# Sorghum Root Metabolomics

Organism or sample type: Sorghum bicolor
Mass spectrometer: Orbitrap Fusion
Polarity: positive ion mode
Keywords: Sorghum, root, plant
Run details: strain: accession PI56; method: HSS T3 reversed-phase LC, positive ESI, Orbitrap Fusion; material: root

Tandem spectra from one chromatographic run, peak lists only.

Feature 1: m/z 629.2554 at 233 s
mz_array: [146.0599,180.2029,188.0704,196.1250,205.0967,363.8949,459.2631]
intensity_array: [0.066,0.027,1.000,0.026,0.134,0.030,0.034]

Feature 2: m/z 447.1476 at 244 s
mz_array: [86.0959,121.1014,124.9857,315.1031,447.1473]
intensity_array: [0.049,0.039,0.031,0.104,1.000]

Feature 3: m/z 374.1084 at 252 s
mz_array: [113.0245,134.9339,160.1635,175.0378,211.0744,239.0686,240.0772,251.0692,268.0736,271.0957,279.0651,283.0962,299.0910,311.0910,329.1028]
intensity_array: [0.054,0.068,0.064,0.062,0.111,0.056,0.067,0.128,0.122,0.055,0.137,0.596,1.000,0.385,0.207]

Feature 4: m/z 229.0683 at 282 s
mz_array: [86.0960,116.0701,135.9213,210.9055]
intensity_array: [0.832,1.000,0.060,0.055]

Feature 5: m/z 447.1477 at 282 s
mz_array: [123.0435,127.8451,165.0543,236.0465,285.0756,315.1035,317.0823,335.0958,447.1482]
intensity_array: [0.097,0.053,0.109,0.059,0.083,0.081,0.071,0.079,1.000]

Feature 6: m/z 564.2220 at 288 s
mz_array: [115.0861,133.0973,160.0056,198.0220,223.9412,244.1003,252.0692,266.1849,270.0799,384.1600,402.1699]
intensity_array: [0.036,0.048,0.048,1.000,0.031,0.048,0.154,0.031,0.608,0.100,0.062]

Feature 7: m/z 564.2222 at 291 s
mz_array: [115.0862,116.0701,133.0969,160.0058,198.0215,198.0431,226.0897,244.1004,252.0684,270.0458,270.0790,294.0889,384.1595,402.1692]
intensity_array: [0.041,0.031,0.043,0.047,1.000,0.032,0.024,0.026,0.142,0.022,0.509,0.021,0.044,0.081]

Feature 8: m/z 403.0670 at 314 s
mz_array: [147.8282,195.0086,241.0139,241.0955]
intensity_array: [0.044,0.084,1.000,0.086]

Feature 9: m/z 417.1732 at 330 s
mz_array: [86.0960,157.1326,159.8255,191.1038,237.1095,247.9755,255.0339,255.0652,255.1142,399.1633]
intensity_array: [0.025,0.023,0.024,0.033,0.373,0.025,0.038,1.000,0.036,0.098]

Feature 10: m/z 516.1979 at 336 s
mz_array: [80.8823,110.9703,118.0649,144.0802,146.0599,188.0706,205.0972,232.8018,283.8079,304.3062]
intensity_array: [0.022,0.021,0.076,0.040,0.166,1.000,0.083,0.023,0.024,0.022]

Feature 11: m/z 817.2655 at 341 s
mz_array: [144.0810,146.0596,188.0706,205.0973,479.3003,628.4841,747.4643]
intensity_array: [0.023,0.099,1.000,0.085,0.022,0.025,0.025]

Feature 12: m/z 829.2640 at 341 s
mz_array: [81.1118,125.1480,146.0600,188.0704,205.0959,215.1687,266.9966,369.0299,677.4925]
intensity_array: [0.053,0.053,0.113,1.000,0.087,0.061,0.068,0.136,0.067]
